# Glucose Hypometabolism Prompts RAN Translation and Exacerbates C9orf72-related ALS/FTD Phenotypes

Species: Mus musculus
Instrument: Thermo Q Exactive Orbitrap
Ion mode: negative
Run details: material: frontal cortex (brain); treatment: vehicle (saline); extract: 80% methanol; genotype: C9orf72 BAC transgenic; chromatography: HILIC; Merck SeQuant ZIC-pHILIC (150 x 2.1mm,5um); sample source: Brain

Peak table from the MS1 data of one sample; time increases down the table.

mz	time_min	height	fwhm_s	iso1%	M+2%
709.122	13.59	6.9e4	13	19	-
309.992	13.59	5.2e4	16	-	-
465.946	13.59	2.4e4	23	-	-
239.004	13.59	2.4e4	29	-	-
633.127	13.61	1.2e5	14	25	-
731.104	13.61	3.6e4	13	-	-
128.030	13.61	3.1e4	53	-	-
310.988	13.63	1.7e5	21	-	-
371.538	13.63	1.3e5	16	27	-
176.020	13.63	4.2e4	13	-	-
306.068	13.63	4.1e4	13	-	-
655.109	13.63	3.4e4	10	-	-
171.006	13.63	2.2e4	43	-	-
272.000	13.65	1.4e5	14	-	-
160.025	13.65	1.1e5	32	-	-
466.943	13.65	1.1e5	21	18	-
338.066	13.65	1.0e5	14	-	-
744.084	13.65	8.1e4	14	27	-
135.035	13.65	4.3e4	30	-	-
135.071	13.65	2.3e4	16	-	-
304.079	13.67	1.3e5	16	-	-
125.900	13.67	5.4e4	8	-	-
135.034	13.67	3.5e4	28	-	-
142.998	13.67	2.2e4	40	-	-
200.986	13.67	2.1e4	21	-	-
152.986	13.69	3.4e5	14	-	-
229.046	13.69	1.8e5	13	11	-
340.940	13.69	3.7e4	18	-	-
262.963	13.72	7.6e4	18	-	-
653.155	13.72	5.5e4	14	35	-
125.900	13.72	5.0e4	23	-	-
344.066	13.72	3.4e4	13	-	-
190.036	13.74	1.4e5	13	-	-
408.879	13.74	3.3e4	39	-	-
119.031	13.74	3.1e4	67	-	-
313.891	13.74	2.7e4	34	-	-
147.049	13.74	2.3e4	20	-	-
99.006	13.76	3.0e5	145	-	-
330.902	13.76	1.9e5	39	15	9
253.924	13.76	4.9e4	38	-	-
139.007	13.76	4.8e4	49	-	-
326.074	13.76	4.0e4	12	-	-
270.935	13.76	3.6e4	35	-	-
204.938	13.76	3.1e4	21	-	-
280.013	13.76	3.0e4	14	-	-
278.921	13.76	2.8e4	52	-	-
231.949	13.76	2.5e4	38	-	-
96.960	13.76	2.2e4	22	-	-
234.914	13.78	2.3e5	36	-	-
312.891	13.78	1.5e5	40	-	-
317.099	13.78	1.4e5	11	13	-
348.912	13.78	8.5e4	39	21	-
202.943	13.78	6.3e4	38	-	-
229.954	13.78	5.5e4	41	-	-
127.004	13.78	5.5e4	8	-	-
282.029	13.78	5.1e4	13	-	-
507.140	13.78	4.1e4	13	-	-
356.898	13.78	3.9e4	41	-	-
334.089	13.78	2.1e4	22	-	-
158.910	13.80	2.9e4	45	-	-
235.913	13.80	2.7e4	35	-	-
260.976	13.83	4.2e4	53	-	-
175.946	13.83	4.0e4	41	-	-
308.072	13.83	3.4e4	39	-	-
232.925	13.83	2.1e4	35	-	-
154.975	13.85	2.8e5	11	-	-
310.930	13.85	4.6e4	11	-	-
206.031	13.85	3.8e4	14	-	-
254.921	13.85	3.3e4	38	-	-
338.887	13.85	2.9e4	23	-	-
260.910	13.85	2.4e4	40	-	-
149.945	13.85	2.3e4	91	-	-
124.007	13.87	3.1e5	12	-	-
259.013	13.87	2.5e5	13	7	-
152.002	13.87	1.7e5	10	-	-
254.991	13.87	7.0e4	14	-	-
232.952	13.87	6.5e4	11	-	-
366.937	13.87	5.7e4	9	-	-
288.960	13.87	3.9e4	9	-	-
447.935	13.87	2.6e4	11	-	-
567.067	13.87	2.5e4	13	-	-
208.935	13.87	2.2e4	30	-	-
128.031	13.87	2.1e4	13	-	-
174.955	13.87	2.1e4	49	-	-
209.030	13.89	7.7e4	73	-	-
254.034	13.89	6.1e4	9	-	-
218.013	13.89	6.0e4	9	-	-
240.018	13.89	4.5e4	10	-	-
340.924	13.89	2.4e4	29	-	-
332.021	13.89	2.3e4	12	-	-
118.999	13.91	8.7e4	13	-	-
188.020	13.91	4.2e4	17	-	-
300.950	13.91	2.2e4	9	-	-
459.066	13.94	1.3e5	11	16	-
500.083	13.96	1.9e5	10	14	-
489.076	13.98	1.7e5	13	14	-
131.083	13.98	1.0e5	18	-	-
313.004	13.98	1.0e5	40	-	-
146.025	13.98	7.5e4	328	-	-
390.981	13.98	4.9e4	44	-	-
539.004	13.98	3.4e4	18	-	-
149.009	13.98	2.9e4	11	-	-
588.075	14.00	1.5e5	13	22	-
181.014	14.00	1.2e5	25	-	-
127.004	14.00	6.3e4	10	-	-
302.942	14.00	5.5e4	18	-	-
303.107	14.02	5.7e4	15	-	-
445.025	14.02	5.0e4	14	-	-
171.103	14.02	4.9e4	328	-	-
149.024	14.02	3.7e4	271	-	-
415.076	14.02	2.2e4	11	-	-
172.098	14.02	2.1e4	94	-	-
461.027	14.04	2.6e5	18	-	-
129.039	14.04	2.4e5	9	-	-
443.017	14.04	2.2e5	31	-	-
495.110	14.04	6.8e4	15	-	-
443.098	14.04	5.8e4	14	-	-
400.066	14.04	4.7e4	19	-	-
485.035	14.04	4.6e4	11	-	-
651.138	14.04	4.2e4	9	-	-
312.008	14.04	3.1e4	28	-	-
332.031	14.04	2.8e4	12	-	-
503.045	14.04	2.3e4	9	-	-
521.020	14.04	2.2e4	10	-	-
502.984	14.04	2.2e4	11	-	-
478.131	14.04	2.2e4	6	-	-
204.999	14.04	2.1e4	48	-	-
112.986	14.06	3.7e5	54	-	-
629.156	14.06	1.6e5	10	25	-
423.042	14.06	1.0e5	15	-	-
386.095	14.06	8.9e4	16	-	-
403.009	14.06	7.2e4	14	-	-
75.773	14.06	6.8e4	15	-	-
511.105	14.06	6.2e4	15	-	-
479.037	14.06	4.1e4	14	-	-
341.039	14.06	4.0e4	10	-	-
727.133	14.06	3.8e4	9	-	-
493.095	14.06	3.0e4	10	-	-
380.015	14.06	2.6e4	19	-	-
441.082	14.06	2.4e4	13	-	-
705.151	14.06	2.2e4	11	-	-
429.051	14.06	2.1e4	19	-	-
130.051	14.08	1.7e5	56	-	-
475.086	14.08	3.7e4	16	-	-
119.025	14.08	3.2e4	68	-	-
226.036	14.08	3.0e4	15	-	-
182.046	14.08	3.0e4	34	-	-
140.072	14.08	2.2e4	101	-	-
125.024	14.10	9.9e4	107	-	-
127.004	14.10	6.6e4	16	-	-
303.060	14.10	5.2e4	15	-	-
302.947	14.10	5.1e4	10	-	-
462.030	14.10	4.2e4	18	-	-
304.187	14.10	2.8e4	19	-	-
133.052	14.10	2.5e4	56	-	-
135.050	14.10	2.4e4	113	-	-
749.114	14.10	2.3e4	6	-	-
773.197	14.12	9.3e4	16	33	-
381.061	14.12	5.9e4	18	-	-
386.596	14.12	4.1e4	20	-	-
347.047	14.12	4.0e4	18	-	-
215.994	14.12	3.3e4	72	-	-
318.094	14.12	2.7e4	15	-	-
407.068	14.12	2.7e4	12	-	-
309.009	14.12	2.6e4	11	-	-
374.986	14.12	2.3e4	9	-	-
353.004	14.14	3.2e5	11	11	-
329.028	14.14	3.4e4	15	-	-
412.551	14.14	2.8e4	23	-	-
534.045	14.14	2.5e4	20	-	-
122.025	14.16	1.7e5	33	-	-
125.900	14.16	5.6e4	31	-	-
565.163	14.16	2.3e4	6	-	-
137.987	14.16	2.1e4	15	-	-
175.999	14.19	3.8e4	9	-	-
258.975	14.19	2.2e4	18	-	-
314.965	14.21	3.0e4	19	-	-
159.114	14.23	1.4e5	17	-	-
198.954	14.23	3.2e4	172	-	-
393.079	14.23	2.7e4	9	-	-
243.062	14.23	2.1e4	11	-	-
593.158	14.25	1.2e5	9	23	-
229.046	14.27	1.8e5	9	9	-
252.924	14.27	1.4e5	12	-	-
234.914	14.27	6.8e4	12	-	-
387.045	14.27	4.2e4	9	-	-
139.040	14.27	3.1e4	22	-	-
195.906	14.27	2.9e4	48	-	-
208.935	14.27	2.3e4	10	-	-
330.902	14.29	4.4e4	13	-	-
262.953	14.31	1.7e5	9	-	-
351.057	14.31	6.5e4	12	-	-
535.084	14.31	5.5e4	21	43	-
340.931	14.31	4.3e4	9	-	-
254.991	14.31	3.6e4	16	-	-
471.066	14.34	3.0e5	9	17	-
366.927	14.34	1.4e5	12	17	-
209.976	14.34	9.5e4	13	-	-
132.995	14.34	8.3e4	13	-	-
306.005	14.34	6.9e4	10	-	-
457.050	14.34	5.9e4	8	-	-
270.939	14.34	5.8e4	13	-	-
289.949	14.34	5.1e4	12	-	-
290.947	14.34	3.3e4	10	-	-
186.965	14.34	3.3e4	13	-	-
348.915	14.34	3.1e4	10	-	-
444.904	14.34	2.5e4	12	-	-
269.942	14.34	2.3e4	28	-	-
519.995	14.34	2.3e4	9	-	-
211.972	14.34	2.2e4	12	-	-
244.952	14.36	1.6e5	12	-	-
287.953	14.36	1.1e5	12	-	-
322.930	14.36	8.6e4	10	-	-
444.021	14.36	3.8e4	17	-	-
365.930	14.36	3.7e4	10	-	-
131.999	14.36	2.4e4	10	-	-
626.052	14.36	2.3e4	17	-	-
345.024	14.38	2.7e4	8	-	-
226.942	14.38	2.6e4	12	-	-
387.035	14.40	2.5e5	10	10	-
463.999	14.40	6.2e4	16	-	-
386.986	14.40	3.2e4	18	-	-
99.045	14.40	2.9e4	39	-	-
142.014	14.40	2.4e4	49	-	-
604.070	14.42	3.2e5	13	19	7
275.017	14.42	1.9e5	20	8	-
176.926	14.42	8.0e4	8	-	-
138.987	14.42	3.3e4	87	-	-
253.914	14.44	1.1e5	13	16	-
218.944	14.44	6.9e4	10	-	-
167.504	14.44	4.7e4	10	-	-
304.982	14.44	3.4e4	9	-	-
372.984	14.44	2.4e4	5	-	-
129.039	14.47	2.4e5	69	-	-
271.925	14.47	2.3e5	16	20	7
216.909	14.47	1.9e5	9	-	-
187.025	14.47	1.8e5	12	-	-
254.912	14.47	1.1e5	14	-	-
288.987	14.47	1.1e5	10	-	-
404.043	14.47	8.2e4	18	-	-
196.932	14.47	8.0e4	8	-	-
162.020	14.47	8.0e4	328	-	-
195.927	14.47	7.7e4	7	-	-
254.904	14.47	7.5e4	10	-	-
216.013	14.47	7.0e4	65	-	-
98.964	14.47	6.7e4	12	-	-
175.937	14.47	6.3e4	10	-	-
176.933	14.47	6.2e4	10	-	-
97.959	14.47	5.6e4	14	-	-
272.992	14.47	5.5e4	12	-	-
272.008	14.47	4.3e4	10	-	-
118.942	14.47	2.9e4	8	-	-
176.917	14.47	2.8e4	5	-	-
374.899	14.47	2.3e4	9	-	-
272.922	14.49	2.3e5	16	-	-
330.892	14.49	1.9e5	14	16	12
272.914	14.49	7.5e4	12	-	-
158.009	14.49	6.0e4	22	-	-
286.971	14.49	5.5e4	13	-	-
216.919	14.49	5.0e4	14	-	-
200.945	14.49	4.2e4	13	-	-
125.900	14.49	3.4e4	11	-	-
452.876	14.49	2.9e4	14	-	-
408.869	14.49	2.9e4	13	-	-
217.948	14.49	2.7e4	7	-	-
426.880	14.51	8.1e4	16	20	21
178.963	14.51	5.0e4	13	-	-
357.998	14.51	3.4e4	13	-	-
122.025	14.53	1.7e5	20	-	-
344.029	14.53	6.8e4	8	-	-
354.061	14.55	1.7e5	15	11	-
272.883	14.55	7.8e4	42	-	-
223.987	14.55	3.0e4	13	-	-
128.040	14.55	2.7e4	204	-	-
298.024	14.55	2.2e4	9	-	-
194.906	14.58	1.6e5	89	-	-
189.040	14.60	4.3e4	16	-	-
231.949	14.60	3.0e4	16	-	-
128.030	14.60	2.6e4	29	-	-
293.045	14.62	1.6e5	11	9	-
246.062	14.62	9.1e4	9	-	-
202.943	14.62	7.3e4	16	-	-
229.954	14.62	5.6e4	19	-	-
139.007	14.62	4.0e4	38	-	-
204.938	14.62	3.1e4	19	-	-
138.964	14.62	2.6e4	12	-	-
274.057	14.62	2.5e4	12	-	-
119.038	14.64	6.0e4	8	-	-
128.038	14.64	5.7e4	7	-	-
202.072	14.64	2.9e4	67	-	-
203.056	14.64	2.7e4	31	-	-
253.924	14.64	2.4e4	16	-	-
356.898	14.64	2.3e4	22	-	-
174.947	14.66	3.4e5	18	-	-
252.924	14.66	2.5e5	15	-	-
330.902	14.66	1.0e5	15	16	-
312.891	14.66	9.0e4	15	-	-
336.898	14.66	5.7e4	26	28	-
138.031	14.66	2.3e4	48	-	-
176.936	14.66	2.2e4	32	-	-
234.914	14.69	1.1e5	17	-	-
138.965	14.69	6.2e4	11	-	-
369.590	14.69	3.0e4	13	-	-
94.981	14.71	2.6e5	30	-	-
328.044	14.71	4.5e4	12	-	-
363.035	14.71	4.1e4	12	-	-
308.072	14.71	3.7e4	20	-	-
348.912	14.71	3.5e4	17	-	-
89.002	14.71	2.5e4	49	-	-
323.146	14.71	2.4e4	14	-	-
79.957	14.71	2.3e4	12	-	-
307.080	14.73	8.2e4	20	-	-
139.970	14.73	7.0e4	12	-	-
390.913	14.73	6.1e4	13	-	-
122.025	14.75	1.6e5	7	-	-
525.019	14.75	9.3e4	16	19	-
128.031	14.75	2.7e4	26	-	-
219.051	14.75	2.7e4	16	-	-
200.986	14.77	2.9e4	17	-	-
358.055	14.80	1.7e5	13	-	-
404.131	14.80	9.1e4	13	-	-
208.934	14.80	8.0e4	13	-	-
276.931	14.80	5.1e4	151	-	-
235.954	14.80	4.0e4	13	-	-
119.031	14.80	3.1e4	33	-	-
328.058	14.80	2.6e4	26	-	-
210.932	14.80	2.4e4	16	-	-
319.063	14.82	2.0e5	10	-	-
232.925	14.82	4.2e4	20	-	-
241.086	14.82	3.3e4	14	-	-
137.004	14.84	1.5e5	105	-	-
125.900	14.84	4.5e4	24	-	-
254.982	14.84	4.1e4	18	-	-
119.031	14.84	3.4e4	16	-	-
119.069	14.84	2.2e4	47	-	-
265.057	14.86	3.9e4	17	-	-
191.004	14.88	4.1e4	27	-	-
191.044	14.88	2.6e4	14	-	-
227.101	14.90	9.3e4	22	-	-
87.020	14.90	4.0e4	267	-	-
313.186	14.90	2.9e4	12	-	-
191.000	14.90	2.6e4	38	-	-
115.040	14.92	2.1e5	119	-	-
87.045	14.92	2.4e4	270	-	-
158.127	14.92	2.3e4	84	-	-
190.949	14.95	1.5e5	10	-	-
174.992	14.95	6.2e4	229	-	-
135.031	14.95	5.3e4	34	-	-
258.921	14.95	3.9e4	91	-	-
179.045	14.95	2.8e4	211	-	-
165.030	14.95	2.6e4	176	-	-
168.999	14.95	2.5e4	13	-	-
89.002	14.95	2.4e4	17	-	-
119.001	14.95	2.4e4	60	-	-
129.024	14.95	2.2e4	12	-	-
88.012	14.95	2.1e4	35	-	-
112.986	14.97	3.5e5	29	-	-
85.029	14.97	3.5e5	15	4	-
75.009	14.97	2.6e5	12	-	-
137.036	14.97	9.5e4	239	-	-
139.051	14.97	3.7e4	204	-	-
217.003	14.99	1.7e5	298	-	-
213.002	14.99	8.0e4	21	-	-
273.022	14.99	4.0e4	18	-	-
295.004	14.99	3.8e4	17	-	-
304.061	14.99	2.9e4	21	-	-
310.966	14.99	2.7e4	19	-	-
332.960	14.99	2.7e4	13	-	-
408.891	14.99	2.5e4	117	-	-
130.051	15.01	1.7e5	9	-	-
109.041	15.01	1.4e5	194	-	-
273.010	15.01	9.4e4	19	18	-
310.978	15.01	4.5e4	19	-	-
128.030	15.01	2.4e4	91	-	-
405.028	15.01	2.2e4	15	-	-
291.027	15.03	3.0e4	230	-	-
232.988	15.03	2.5e4	17	-	-
89.047	15.03	2.2e4	21	-	-
191.029	15.05	2.7e5	51	8	-
217.016	15.05	4.4e4	24	-	-
190.951	15.07	1.4e5	14	-	-
191.034	15.07	6.5e4	28	-	-
119.001	15.07	2.3e4	14	-	-
149.945	15.07	2.2e4	14	-	-
191.031	15.10	1.3e5	37	16	-
185.082	15.10	5.4e4	268	-	-
163.051	15.10	2.1e4	13	-	-
449.952	15.12	4.9e4	48	-	-
125.900	15.12	3.8e4	17	-	-
371.974	15.14	3.3e5	47	-	-
99.006	15.14	3.3e5	19	-	-
190.659	15.14	2.9e4	10	-	-
180.030	15.14	2.6e4	65	-	-
191.384	15.14	2.4e4	27	-	-
191.044	15.14	2.1e4	13	-	-
293.997	15.16	2.5e5	54	-	-
192.066	15.16	2.2e4	9	-	-
191.027	15.18	2.1e5	35	-	-
175.025	15.20	2.3e5	20	8	-
450.948	15.20	1.8e5	49	22	10
